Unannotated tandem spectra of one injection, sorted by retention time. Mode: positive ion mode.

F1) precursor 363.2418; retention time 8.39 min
[363.247,100]
[361.272,95]
[226.953,74]
[283.150,62]
[292.932,61]
[216.076,60]
[136.999,52]
[340.236,50]
[158.966,49]
[325.211,42]
[205.129,40]
[281.835,38]
[361.213,38]
[361.306,38]
[142.058,37]
[359.855,27]
[320.779,14]

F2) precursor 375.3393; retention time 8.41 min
[151.095,100]
[249.158,76]
[179.094,63]
[290.027,57]
[321.132,57]
[133.091,53]
[262.860,51]
[287.207,47]
[373.784,40]
[262.896,37]
[373.207,21]
[239.958,20]
[255.233,16]

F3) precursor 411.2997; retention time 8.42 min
[298.352,100]
[157.187,65]
[385.300,62]
[163.073,61]
[341.252,59]
[395.216,56]
[392.218,52]
[409.295,52]
[353.294,50]
[194.116,44]
[389.071,44]
[393.161,40]
[409.356,40]
[193.097,37]
[140.016,35]
[384.172,35]
[385.781,35]
[366.406,28]
[395.346,28]
[386.289,24]
[387.796,17]
[111.082,13]

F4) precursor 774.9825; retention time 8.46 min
[772.513,100]
[772.028,97]
[771.501,79]
[708.466,73]
[226.958,64]
[634.921,57]
[714.168,57]
[727.264,51]
[430.900,49]
[767.201,48]
[682.741,47]
[754.683,46]
[119.083,44]
[737.828,44]
[739.451,43]
[770.970,43]
[228.959,42]
[333.183,42]
[670.214,42]
[738.461,42]
[639.051,42]
[709.447,42]

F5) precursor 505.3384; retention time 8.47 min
[480.305,100]
[475.781,48]
[391.311,46]
[503.824,46]
[337.111,45]
[436.350,45]
[397.981,44]
[441.830,44]
[437.240,43]
[503.342,42]
[502.520,40]
[330.309,38]
[432.397,38]
[502.364,38]
[463.343,37]
[499.358,37]
[449.363,36]
[502.311,36]
[325.214,35]
[302.984,34]
[374.233,34]
[415.331,33]

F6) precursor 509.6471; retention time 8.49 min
[507.354,100]
[506.353,46]
[502.534,33]
[483.921,33]
[258.211,32]
[507.674,32]
[508.000,32]
[403.383,31]
[389.333,31]
[161.126,29]
[471.359,29]
[306.897,28]
[355.300,28]
[465.373,28]
[397.255,27]
[507.419,27]
[413.807,27]
[471.398,26]
[501.981,26]
[229.149,25]
[507.167,25]
[285.226,23]

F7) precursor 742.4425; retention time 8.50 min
[708.458,100]
[708.959,68]
[709.947,24]
[709.468,18]
[739.969,14]
[709.039,13]
[739.483,12]
[738.946,12]
[740.506,12]
[624.438,10]
[740.447,10]
[226.951,9]
[535.651,9]
[738.463,8]
[485.319,8]
[709.988,8]
[738.993,8]
[188.030,7]
[365.122,7]
[686.945,7]
[506.392,7]
[686.460,7]

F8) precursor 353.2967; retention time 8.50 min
[331.300,100]
[129.073,51]
[120.086,47]
[108.902,46]
[97.051,44]
[311.275,42]
[115.094,40]
[296.293,39]
[313.296,39]
[314.283,39]
[320.835,38]
[331.351,37]
[189.126,36]
[332.303,35]
[163.115,34]
[326.752,34]
[285.257,33]
[212.985,32]
[312.727,32]
[295.287,30]
[342.807,29]
[315.298,25]

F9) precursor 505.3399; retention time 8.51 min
[480.311,100]
[302.136,93]
[225.108,86]
[287.142,85]
[314.938,83]
[252.875,80]
[503.315,75]
[181.089,71]
[386.300,71]
[481.363,71]
[267.263,69]
[258.179,68]
[320.853,61]
[463.344,61]
[437.232,59]
[288.923,58]
[367.155,58]
[436.317,58]
[437.340,53]
[331.254,49]
[503.366,49]
[502.365,44]

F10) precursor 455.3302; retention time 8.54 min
[455.335,100]
[226.955,34]
[439.420,31]
[452.292,25]
[453.364,23]
[388.258,22]
[413.269,22]
[433.714,22]
[144.814,20]
[147.076,20]
[238.074,20]
[336.023,17]
[317.149,16]
[412.093,16]
[413.945,16]
[274.179,14]
[378.333,8]
[453.313,8]
[282.758,5]

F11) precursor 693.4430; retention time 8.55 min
[664.451,100]
[691.439,91]
[311.288,71]
[690.513,65]
[93.068,56]
[674.466,55]
[690.962,54]
[505.501,51]
[677.509,51]
[665.424,50]
[505.316,49]
[393.195,48]
[209.085,47]
[622.411,46]
[691.479,46]
[273.182,45]
[135.118,44]
[142.089,44]
[227.135,43]
[138.869,42]
[309.175,41]
[628.893,38]

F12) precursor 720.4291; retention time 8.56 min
[686.952,100]
[686.444,87]
[687.447,74]
[717.462,41]
[717.516,34]
[698.464,26]
[687.957,26]
[423.221,25]
[716.942,24]
[337.111,23]
[365.129,23]
[391.193,23]
[718.485,23]
[421.332,23]
[688.035,22]
[645.957,21]
[676.955,20]
[514.689,20]
[615.409,20]
[391.240,19]
[655.411,19]
[718.413,19]

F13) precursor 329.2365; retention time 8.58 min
[286.278,100]
[87.060,84]
[109.106,82]
[264.022,70]
[217.083,59]
[292.197,57]
[234.293,55]
[246.241,55]
[285.270,45]
[201.192,41]

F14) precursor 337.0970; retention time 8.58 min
[335.232,100]
[142.115,93]
[275.275,84]
[335.265,84]
[215.838,82]
[180.894,80]
[289.353,80]
[192.185,78]
[317.362,76]
[301.223,71]
[321.310,67]
[335.134,51]
[203.037,33]

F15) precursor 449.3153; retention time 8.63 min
[449.322,100]
[165.130,16]
[447.328,11]
[242.926,11]
[379.927,11]
[290.098,9]
[434.312,9]
[226.934,9]
[353.117,8]
[434.358,8]
[344.782,5]

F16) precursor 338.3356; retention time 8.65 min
[321.314,100]
[149.133,55]
[322.322,37]
[238.237,33]
[134.022,32]
[198.020,32]
[205.183,31]
[114.089,30]
[181.153,29]
[209.188,29]
[195.170,27]
[268.951,26]
[269.274,26]
[109.100,25]
[303.313,25]
[137.132,24]
[153.123,24]
[334.748,24]
[254.238,23]
[336.783,23]
[151.159,22]
[322.238,21]

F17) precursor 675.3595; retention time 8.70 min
[635.083,100]
[416.233,95]
[365.160,91]
[555.370,84]
[239.092,82]
[354.738,81]
[673.532,81]
[642.372,79]
[671.437,79]
[673.459,79]
[430.917,75]
[314.242,74]
[371.236,74]
[472.800,74]
[353.420,72]
[179.070,70]
[337.099,70]
[507.351,70]
[642.412,70]
[672.959,70]
[216.972,68]
[278.135,68]

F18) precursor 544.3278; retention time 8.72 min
[510.340,100]
[510.836,68]
[511.347,46]
[503.266,19]
[541.368,17]
[541.510,16]
[542.377,15]
[521.848,15]
[541.466,14]
[510.503,14]
[536.337,13]
[231.078,12]
[541.410,12]
[407.974,12]
[234.086,12]
[319.190,12]
[525.282,12]
[264.142,11]
[279.181,11]
[542.335,11]
[349.271,11]
[437.211,11]

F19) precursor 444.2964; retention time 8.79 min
[441.364,100]
[226.959,50]
[331.109,49]
[406.412,49]
[202.102,48]
[356.198,48]
[380.039,48]
[303.150,44]
[442.368,44]
[291.999,43]
[311.289,43]
[306.887,42]
[408.275,42]
[277.110,40]
[284.132,36]
[311.953,36]
[375.289,35]
[377.262,35]
[267.224,34]
[410.369,33]
[374.880,32]
[427.256,31]

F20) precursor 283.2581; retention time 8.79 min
[219.207,100]
[227.200,32]
[123.121,27]
[237.222,25]
[111.081,24]
[143.106,24]
[281.181,21]
[121.102,18]
[169.058,17]
[256.120,17]
[238.224,16]

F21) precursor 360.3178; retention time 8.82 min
[360.322,100]
[226.950,57]
[358.305,19]
[343.147,17]
[158.026,16]
[358.365,16]
[246.917,15]
[158.964,15]
[129.972,12]
[355.357,9]

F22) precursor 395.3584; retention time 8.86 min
[226.955,100]
[145.096,71]
[118.138,69]
[159.118,69]
[241.192,68]
[283.250,61]
[133.097,58]
[170.139,58]
[275.276,58]
[229.779,56]
[351.921,54]
[143.089,51]
[393.204,51]
[261.261,49]
[393.299,46]
[349.267,43]
[135.114,40]
[191.906,38]
[297.260,38]
[327.209,36]
[353.813,36]
[387.948,36]

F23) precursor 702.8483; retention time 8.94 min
[226.953,100]
[566.898,51]
[430.917,42]
[158.966,24]
[699.498,22]
[699.463,21]
[634.875,20]
[700.471,20]
[699.907,19]
[654.943,16]
[678.096,16]
[277.177,16]
[679.112,16]
[499.919,15]
[668.984,15]
[669.437,15]
[700.981,15]
[289.912,14]
[547.309,14]
[547.402,14]
[669.957,14]
[699.481,14]

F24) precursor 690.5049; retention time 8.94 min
[687.490,100]
[688.508,61]
[687.807,43]
[688.438,40]
[216.931,36]
[311.300,35]
[545.401,35]
[634.887,35]
[686.674,35]
[441.865,33]
[657.936,33]
[517.289,30]
[687.416,30]
[141.057,29]
[650.473,29]
[681.412,29]
[555.858,28]
[150.033,27]
[644.472,27]
[686.977,27]
[91.929,25]
[656.436,25]

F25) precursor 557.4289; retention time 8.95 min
[554.386,100]
[553.882,63]
[538.317,58]
[137.064,51]
[182.907,49]
[398.828,48]
[554.867,45]
[200.955,43]
[411.043,41]
[487.343,41]
[226.943,40]
[231.087,38]
[432.807,38]
[352.902,35]
[362.711,35]
[555.314,34]
[555.429,34]
[555.910,34]
[502.873,30]
[334.832,27]
[555.600,23]
[551.054,20]

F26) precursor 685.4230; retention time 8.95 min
[630.751,100]
[681.497,86]
[608.625,83]
[650.397,83]
[158.966,81]
[330.074,81]
[402.220,80]
[664.443,80]
[683.371,80]
[226.952,75]
[553.280,66]
[620.555,66]
[682.087,66]
[119.005,64]
[172.147,64]
[609.868,61]
[683.467,61]
[373.206,59]
[657.665,59]
[680.689,59]
[385.373,58]
[369.252,56]

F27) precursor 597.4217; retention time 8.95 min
[595.485,100]
[445.318,73]
[575.364,73]
[213.113,70]
[552.134,70]
[575.249,69]
[530.395,68]
[283.257,65]
[312.319,65]
[553.884,65]
[595.376,65]
[533.378,63]
[594.139,62]
[233.758,61]
[579.491,61]
[498.905,59]
[283.167,58]
[366.851,58]
[595.913,58]
[469.400,56]
[167.175,55]
[394.444,54]

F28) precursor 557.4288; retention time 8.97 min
[525.465,100]
[226.961,82]
[358.923,79]
[554.392,79]
[459.850,77]
[554.890,75]
[280.264,74]
[434.275,74]
[353.102,72]
[421.905,72]
[479.532,69]
[182.106,68]
[326.659,68]
[218.917,63]
[553.900,63]
[472.917,62]
[364.385,60]
[552.200,60]
[226.937,59]
[365.134,59]
[539.459,59]
[327.217,57]

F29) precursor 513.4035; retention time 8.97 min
[226.956,100]
[511.359,74]
[381.298,68]
[306.929,67]
[121.094,64]
[198.070,64]
[511.327,63]
[175.981,60]
[431.306,56]
[446.223,56]
[306.898,51]
[446.344,51]
[315.875,50]
[339.792,47]
[243.942,46]
[509.857,44]
[511.399,44]
[222.198,43]
[406.368,43]
[216.093,42]
[359.436,42]
[450.023,42]

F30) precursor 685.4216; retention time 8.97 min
[685.431,100]
[226.948,30]
[307.170,16]
[617.382,16]
[682.472,14]
[412.866,14]
[154.063,13]
[405.197,13]
[648.977,13]
[158.961,13]
[313.305,12]
[483.217,12]
[663.436,12]
[209.117,12]
[682.540,12]
[682.981,12]
[548.870,12]
[294.068,11]
[365.134,11]
[682.622,11]
[429.333,11]
[312.302,11]

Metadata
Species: Homo sapiens
MS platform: maXis
Method: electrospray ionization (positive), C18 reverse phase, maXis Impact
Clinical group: healthy
Material: skin swab
Extract: ethanol-water (1:1)
Project: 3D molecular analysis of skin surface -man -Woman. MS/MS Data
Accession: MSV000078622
